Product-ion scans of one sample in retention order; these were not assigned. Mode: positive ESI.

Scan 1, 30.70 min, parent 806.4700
peakList = {264.9480: 2, 397.1658: 3, 441.1375: 2, 443.0989: 2, 500.4277: 3, 502.2568: 14, 503.1315: 1, 504.4521: 4, 505.6084: 1, 520.3231: 1, 524.3621: 4, 526.3329: 9, 542.3094: 2, 544.3729: 15, 545.3617: 1, 601.6046: 3, 621.4728: 15, 622.4422: 15, 623.4371: 26, 624.4495: 4, 657.3647: 4, 665.5328: 1, 731.8988: 2, 745.3388: 39, 746.4146: 73, 747.4179: 100, 748.5067: 7, 771.2518: 1, 780.2222: 2, 781.8755: 2, 782.6843: 3, 787.1711: 1, 789.2881: 8}

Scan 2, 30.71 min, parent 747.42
peakList = {491.1976: 2, 621.8879: 22, 622.5192: 98, 623.5150: 100, 624.5791: 13}

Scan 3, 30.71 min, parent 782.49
peakList = {478.4120: 3, 496.2879: 3, 502.2913: 2, 518.4943: 2, 525.3539: 2, 526.4919: 6, 535.3167: 1, 576.4816: 2, 577.4984: 4, 597.5915: 3, 598.5320: 15, 599.5808: 33, 600.4194: 3, 660.4031: 1, 722.2952: 61, 723.4201: 100, 724.3923: 17}

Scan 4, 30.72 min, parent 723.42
peakList = {441.3769: 1, 467.3353: 1, 575.6313: 2, 576.6444: 1, 577.5278: 5, 597.4260: 4, 598.4343: 60, 599.4632: 100, 600.6127: 19}

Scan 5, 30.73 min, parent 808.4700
peakList = {265.1684: 2, 443.0394: 3, 468.1659: 2, 499.2945: 4, 502.3328: 27, 503.0824: 6, 504.3333: 10, 505.3376: 4, 520.2378: 3, 522.2397: 2, 524.0762: 3, 526.2534: 12, 527.0495: 3, 537.1772: 4, 542.2791: 11, 543.2993: 10, 544.4032: 29, 545.3279: 5, 603.3791: 2, 621.1605: 2, 623.5323: 24, 624.5125: 17, 625.5413: 17, 650.5058: 2, 676.6148: 3, 687.4686: 4, 731.1198: 2, 732.2816: 4, 747.3751: 100, 748.4214: 80, 749.3228: 42, 749.9484: 3, 780.7844: 3, 789.4048: 18, 790.5965: 10, 791.3404: 4}

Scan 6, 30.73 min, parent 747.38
peakList = {318.3015: 4, 601.4293: 3, 602.6908: 12, 622.4169: 4, 623.4532: 73, 624.6114: 100}

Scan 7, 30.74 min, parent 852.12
peakList = {478.3964: 3, 502.3814: 1, 504.1445: 1, 526.4269: 3, 551.5027: 2, 574.4828: 4, 577.4642: 2, 591.1866: 2, 616.1761: 1, 667.4658: 34, 668.5169: 15, 669.5275: 16, 689.5818: 1, 782.4615: 9, 783.5820: 3, 791.3174: 100, 792.3532: 40, 793.3527: 41, 804.5038: 3, 805.5637: 1, 806.4316: 1, 832.8836: 3, 833.8193: 5}

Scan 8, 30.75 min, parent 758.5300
peakList = {281.2372: 3, 443.1872: 4, 446.3569: 9, 478.3903: 100, 496.4088: 90, 497.3525: 13, 502.4567: 75, 503.4078: 39, 520.6830: 5, 575.5266: 8, 576.5045: 9, 616.2894: 5, 653.4515: 9, 715.4390: 10}

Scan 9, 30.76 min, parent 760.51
peakList = {341.0639: 3, 395.4178: 7, 419.3419: 6, 476.3442: 7, 478.4622: 73, 479.4465: 5, 496.4466: 82, 497.4651: 21, 502.2850: 100, 503.4158: 25, 504.3451: 28, 520.4324: 16, 522.3972: 16, 567.3892: 3, 575.7174: 3, 576.4337: 5, 577.7594: 6, 647.2396: 3, 715.3843: 11, 742.4041: 3}

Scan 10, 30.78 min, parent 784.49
peakList = {449.9686: 1, 496.4255: 2, 497.1150: 1, 500.3936: 2, 502.2933: 3, 504.3149: 5, 505.3741: 2, 507.3846: 4, 510.9011: 3, 518.5201: 4, 522.3311: 4, 524.3114: 4, 526.3941: 1, 528.3754: 5, 530.5420: 5, 544.4915: 4, 545.3729: 6, 579.0967: 4, 599.6680: 20, 600.6017: 28, 601.3931: 3, 621.2133: 1, 642.3578: 2, 723.8572: 40, 724.4653: 100, 725.4872: 68, 726.4688: 2, 761.5247: 1}

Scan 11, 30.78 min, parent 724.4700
peakList = {468.3582: 4, 578.5697: 13, 598.3864: 8, 599.6028: 100, 600.4862: 85, 601.5520: 17}

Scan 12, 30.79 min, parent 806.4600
peakList = {229.0605: 1, 241.2455: 1, 459.1649: 2, 500.3721: 3, 501.3327: 3, 502.3656: 26, 506.3359: 3, 518.2942: 3, 519.5864: 1, 524.4628: 2, 526.4366: 5, 527.4167: 2, 542.3181: 8, 544.0651: 11, 545.5223: 2, 548.6465: 2, 597.0529: 2, 621.3528: 8, 622.5081: 27, 623.5683: 37, 624.6811: 4, 631.3363: 2, 665.5488: 2, 728.2915: 1, 744.2527: 1, 745.3843: 43, 746.3563: 77, 747.4804: 100, 748.6141: 1, 769.6410: 1, 771.2591: 4, 778.3577: 4, 780.4647: 2, 782.5250: 4, 788.4102: 3, 789.3655: 7}

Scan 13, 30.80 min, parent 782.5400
peakList = {461.3572: 2, 478.3527: 4, 496.4576: 5, 500.1923: 7, 501.1247: 2, 502.3712: 3, 504.3364: 4, 520.4440: 2, 522.6718: 1, 525.4451: 3, 526.3387: 10, 544.5618: 3, 567.9489: 1, 577.6291: 2, 597.4863: 4, 598.4942: 22, 599.4728: 36, 600.3111: 5, 651.8904: 2, 710.1091: 2, 722.3480: 100, 723.3762: 87, 724.5311: 14, 759.0416: 2, 764.3566: 3, 765.6938: 1}

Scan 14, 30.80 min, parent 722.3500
peakList = {466.2137: 4, 466.9765: 2, 576.1938: 7, 577.3904: 7, 597.4813: 21, 598.4170: 95, 599.4663: 100}

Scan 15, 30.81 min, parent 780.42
peakList = {524.4359: 2, 575.4550: 3, 596.4138: 3, 597.4667: 30, 598.4404: 4, 720.4651: 16, 721.3737: 100, 722.3641: 10}

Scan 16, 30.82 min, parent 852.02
peakList = {500.3569: 2, 502.2394: 2, 504.4355: 2, 526.3268: 5, 551.3646: 2, 573.4078: 3, 574.4908: 9, 577.6085: 1, 667.4152: 33, 668.4244: 12, 669.5280: 12, 671.5500: 2, 689.6687: 2, 782.3074: 8, 783.3221: 2, 791.3566: 100, 792.3757: 36, 793.3709: 18, 804.3845: 5, 805.4516: 2, 833.0193: 6, 833.9963: 8}

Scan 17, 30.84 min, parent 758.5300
peakList = {478.3533: 60, 496.3553: 100, 497.5350: 11, 500.2979: 28, 501.4559: 7, 502.3627: 91, 520.2932: 10, 521.4294: 8, 616.2814: 18}

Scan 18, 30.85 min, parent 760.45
peakList = {282.0714: 1, 306.8346: 1, 422.2691: 4, 428.9163: 1, 443.1932: 3, 476.2651: 5, 478.3646: 57, 479.2602: 15, 494.4977: 5, 496.3730: 85, 497.5061: 16, 502.2177: 100, 503.2384: 27, 504.3590: 24, 520.3331: 27, 522.5099: 4, 575.4658: 15, 577.0771: 13, 715.5170: 1, 716.2453: 1, 742.5415: 2}

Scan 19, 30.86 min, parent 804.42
peakList = {489.0743: 2, 500.3254: 6, 502.3829: 3, 524.3707: 2, 542.1616: 2, 544.3683: 3, 599.4291: 1, 619.5132: 3, 620.5613: 6, 621.4608: 33, 622.3969: 7, 662.6013: 2, 664.3021: 2, 674.2713: 1, 743.3663: 8, 744.4017: 29, 745.3251: 100, 746.4236: 13, 787.3688: 1}

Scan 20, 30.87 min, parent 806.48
peakList = {309.2180: 5, 397.1874: 3, 489.2609: 7, 501.1459: 2, 502.3220: 31, 504.4916: 6, 520.2960: 8, 524.6046: 3, 525.3987: 3, 526.3751: 26, 527.2821: 26, 528.2259: 3, 537.0577: 11, 544.5607: 20, 545.1966: 5, 546.3588: 4, 593.3030: 7, 621.4031: 3, 622.3310: 55, 623.6432: 52, 624.5169: 40, 635.1290: 2, 712.7150: 5, 746.3625: 100, 747.4005: 91, 748.4308: 77, 781.3937: 4, 789.2714: 7, 796.7466: 9}

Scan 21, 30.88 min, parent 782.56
peakList = {478.3677: 1, 496.2486: 8, 497.2992: 1, 500.3242: 5, 502.2753: 1, 522.4373: 3, 524.2552: 3, 526.2725: 9, 544.2912: 2, 577.4752: 2, 597.7313: 5, 598.5327: 25, 599.5466: 22, 600.5578: 4, 721.6420: 16, 722.3782: 100, 723.4729: 78, 724.4640: 8, 745.0238: 1, 751.6360: 1, 764.2820: 1}

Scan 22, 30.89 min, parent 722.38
peakList = {246.1098: 2, 465.3426: 1, 576.4717: 6, 577.5493: 8, 597.6605: 26, 598.5273: 100, 599.5577: 53}

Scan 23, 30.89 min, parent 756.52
peakList = {255.1187: 3, 315.2484: 4, 324.8478: 11, 359.3976: 5, 476.3682: 22, 478.1864: 24, 494.1658: 21, 495.3145: 8, 496.3472: 69, 497.2217: 8, 500.2717: 100, 501.4378: 36, 502.2810: 5, 503.5258: 5, 518.3060: 7, 528.4678: 13, 551.3937: 8, 571.4787: 15, 572.6417: 12, 573.4307: 5, 577.4041: 14, 584.5511: 4, 613.7026: 5, 615.3673: 38, 616.3988: 80, 642.0524: 12, 695.3306: 19, 696.4102: 31, 697.2103: 40, 703.8052: 9, 714.4062: 23, 739.6657: 6}

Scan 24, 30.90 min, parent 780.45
peakList = {478.2964: 1, 524.3893: 3, 575.5582: 2, 596.3531: 4, 597.4813: 33, 598.5296: 4, 719.3491: 4, 720.4357: 15, 721.3923: 100, 722.4395: 9}

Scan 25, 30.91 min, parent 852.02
peakList = {478.4608: 2, 500.3872: 1, 502.2024: 1, 504.3488: 1, 526.3267: 2, 550.6216: 1, 551.6190: 1, 573.4302: 27, 574.4710: 4, 577.4044: 4, 591.1703: 1, 615.6804: 2, 667.4039: 34, 668.4137: 16, 669.4963: 21, 671.4285: 1, 689.6081: 3, 690.5150: 1, 782.5388: 10, 783.4920: 5, 791.3353: 100, 792.3672: 44, 793.3666: 47, 804.5601: 4, 805.5231: 2, 806.5181: 2, 832.3485: 9, 833.1741: 33, 834.2141: 3}

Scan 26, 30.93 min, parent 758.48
peakList = {264.7659: 2, 478.2659: 41, 479.2247: 9, 496.3214: 82, 497.5209: 13, 500.4022: 21, 501.2944: 10, 502.3453: 100, 503.2767: 7, 519.2794: 3, 520.4312: 28, 616.3596: 21}

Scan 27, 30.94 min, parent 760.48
peakList = {220.9978: 9, 343.0881: 3, 464.5363: 2, 478.2648: 27, 479.4507: 4, 480.7579: 5, 496.2894: 93, 497.3621: 33, 498.5507: 16, 501.4272: 9, 502.3913: 100, 503.3712: 20, 504.5098: 21, 520.4033: 4, 522.4384: 6, 575.2145: 3, 576.5744: 6, 577.6388: 2, 725.9477: 6, 738.1102: 7, 743.9636: 6}

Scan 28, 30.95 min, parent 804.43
peakList = {280.1248: 1, 313.1873: 2, 478.4726: 1, 500.2835: 5, 502.2654: 12, 505.3532: 1, 524.4203: 2, 526.1337: 2, 542.4984: 6, 544.2349: 10, 598.3552: 1, 619.4212: 6, 620.5255: 7, 621.5225: 43, 622.4650: 16, 676.1924: 1, 743.4158: 26, 744.5176: 38, 745.5126: 100, 746.3303: 16, 759.6906: 1, 778.4283: 2, 779.5858: 3, 780.4652: 3, 787.3677: 4}

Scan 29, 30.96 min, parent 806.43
peakList = {265.2507: 2, 311.3329: 1, 351.0800: 1, 425.0424: 2, 465.3703: 2, 500.3481: 13, 501.3994: 3, 502.3049: 13, 503.1874: 4, 504.5688: 6, 520.0811: 2, 522.3954: 4, 524.2626: 7, 525.1381: 4, 526.4229: 10, 536.5482: 2, 542.3583: 11, 544.2431: 16, 545.4691: 2, 546.5781: 1, 568.2148: 1, 599.6702: 3, 621.4362: 33, 622.4400: 24, 623.5533: 12, 700.5823: 1, 745.3273: 100, 746.3547: 60, 747.2958: 38, 780.5499: 3, 781.6913: 2, 783.1067: 1, 787.3372: 2}

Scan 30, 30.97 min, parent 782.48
peakList = {419.4515: 1, 478.4776: 3, 486.3553: 1, 496.3040: 6, 497.3697: 1, 500.1754: 3, 502.3412: 4, 503.3875: 1, 507.5716: 1, 509.2272: 1, 518.3658: 3, 520.2847: 3, 522.5179: 4, 523.5449: 1, 524.2261: 2, 525.4709: 1, 526.3630: 4, 543.2924: 1, 544.2493: 1, 576.7033: 1, 577.4214: 2, 597.4133: 9, 598.4213: 29, 599.4767: 18, 642.1505: 2, 642.8875: 1, 719.7303: 1, 721.5589: 27, 722.3708: 100, 723.4678: 50, 724.4629: 2}

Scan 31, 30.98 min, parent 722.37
peakList = {465.0903: 2, 466.3265: 1, 575.3544: 3, 576.5273: 4, 577.4498: 4, 597.4741: 98, 598.4014: 100, 599.4641: 54}

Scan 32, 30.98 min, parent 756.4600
peakList = {281.3259: 4, 359.4222: 2, 422.2805: 10, 476.5206: 8, 478.3259: 25, 496.3640: 83, 498.5988: 3, 500.3359: 100, 501.3405: 7, 571.4312: 5, 572.6916: 6, 574.5352: 10, 615.5641: 4, 616.5568: 37, 695.5600: 83, 696.6198: 18, 697.5599: 5, 737.6480: 7}

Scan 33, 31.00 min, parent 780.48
peakList = {465.3024: 1, 478.2732: 2, 496.3441: 2, 524.2983: 3, 575.6118: 2, 595.5398: 1, 596.5017: 5, 597.4676: 36, 598.5135: 4, 719.5251: 4, 720.5443: 25, 721.4313: 100, 722.4700: 9}

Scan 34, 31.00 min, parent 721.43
peakList = {465.2139: 2, 575.4724: 5, 595.3263: 2, 596.4051: 22, 597.4562: 100, 598.5866: 10}

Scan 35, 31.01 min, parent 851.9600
peakList = {500.3799: 1, 573.4587: 80, 574.5032: 5, 577.6899: 3, 667.4645: 20, 668.4966: 8, 669.5120: 9, 671.5010: 2, 782.3069: 3, 783.0555: 1, 791.3467: 51, 792.3678: 21, 793.3526: 18, 805.6312: 1, 806.4947: 1, 832.0714: 12, 833.0261: 100, 834.1132: 4}

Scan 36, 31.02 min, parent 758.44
peakList = {478.3093: 73, 479.1810: 3, 489.3065: 7, 496.4856: 70, 497.4958: 31, 500.3823: 9, 501.6684: 42, 502.3120: 100, 503.1737: 6, 518.4127: 5, 520.3583: 16, 521.4201: 14, 575.4326: 32, 616.4739: 29, 713.3184: 4, 714.4511: 2, 722.6743: 11}

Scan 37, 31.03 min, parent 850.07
peakList = {265.2363: 4, 285.1228: 3, 309.0152: 4, 329.0439: 6, 353.1899: 4, 373.3431: 2, 397.1742: 3, 460.9396: 3, 478.3811: 3, 500.4520: 2, 523.0189: 2, 524.5383: 4, 526.5481: 2, 529.2932: 2, 547.2791: 2, 549.0698: 2, 573.3452: 6, 575.4584: 3, 592.2593: 2, 635.2922: 14, 636.2698: 4, 665.3676: 7, 666.3448: 5, 667.4297: 59, 735.5543: 2, 743.3410: 2, 780.4275: 51, 781.4019: 11, 789.3614: 23, 790.4818: 19, 791.3739: 88, 802.4742: 3, 804.4348: 2, 831.3187: 100, 832.3299: 32, 833.3034: 5}

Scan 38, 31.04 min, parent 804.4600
peakList = {285.2339: 1, 292.9581: 2, 341.0083: 1, 463.2640: 2, 469.2232: 1, 479.4199: 1, 499.3364: 2, 500.4268: 19, 502.3286: 17, 518.3621: 2, 520.2859: 4, 524.3254: 3, 526.3378: 9, 542.1984: 9, 544.3176: 7, 563.6769: 2, 599.3836: 2, 611.3632: 1, 619.0715: 5, 620.5002: 15, 621.5031: 51, 622.5684: 5, 669.0320: 1, 674.9684: 2, 677.0645: 3, 719.2425: 2, 743.3693: 21, 744.3163: 45, 745.4202: 100, 746.4556: 19, 778.5925: 3, 780.1310: 5}

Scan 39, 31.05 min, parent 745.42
peakList = {463.4023: 1, 599.4134: 2, 600.5508: 2, 620.3710: 72, 621.4946: 100, 622.4505: 40}

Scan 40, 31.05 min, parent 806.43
peakList = {441.0447: 3, 465.2477: 8, 500.3374: 26, 501.5135: 6, 502.2605: 35, 503.3630: 10, 518.0465: 10, 520.4034: 10, 521.3406: 5, 524.4990: 17, 525.4197: 11, 526.3069: 39, 527.2867: 10, 533.2614: 9, 542.3834: 27, 544.2621: 31, 545.3912: 3, 546.3259: 2, 549.5285: 2, 599.5323: 6, 621.3239: 42, 622.4320: 44, 623.4947: 18, 624.5516: 2, 664.4223: 8, 678.3058: 5, 691.1072: 4, 709.2573: 7, 745.3543: 87, 746.4332: 100, 747.4094: 92, 748.5766: 5, 768.7136: 3, 771.5508: 6, 782.7989: 4, 788.0914: 4}

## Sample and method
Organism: Picocystis sp.
Mass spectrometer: LTQ XL
Preparation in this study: Total lipid extracts of phytoplankton cultures analysed by LC-MS on an LTQ XL in positive ion mode.
Study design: Total lipid extracts of five marine eukaryotic phytoplankton cultures were profiled by intact polar lipid mass spectrometry in positive mode. The design compares lipid profiles across different phytoplankton species, with one Pelagomonas culture grown without iron.
Method: LTQ XL, positive mode
Extract: total lipid extract
Strain: SENEW1
Data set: Eukaryotic marine phytoplankton cultures total lipid extracts positive mode
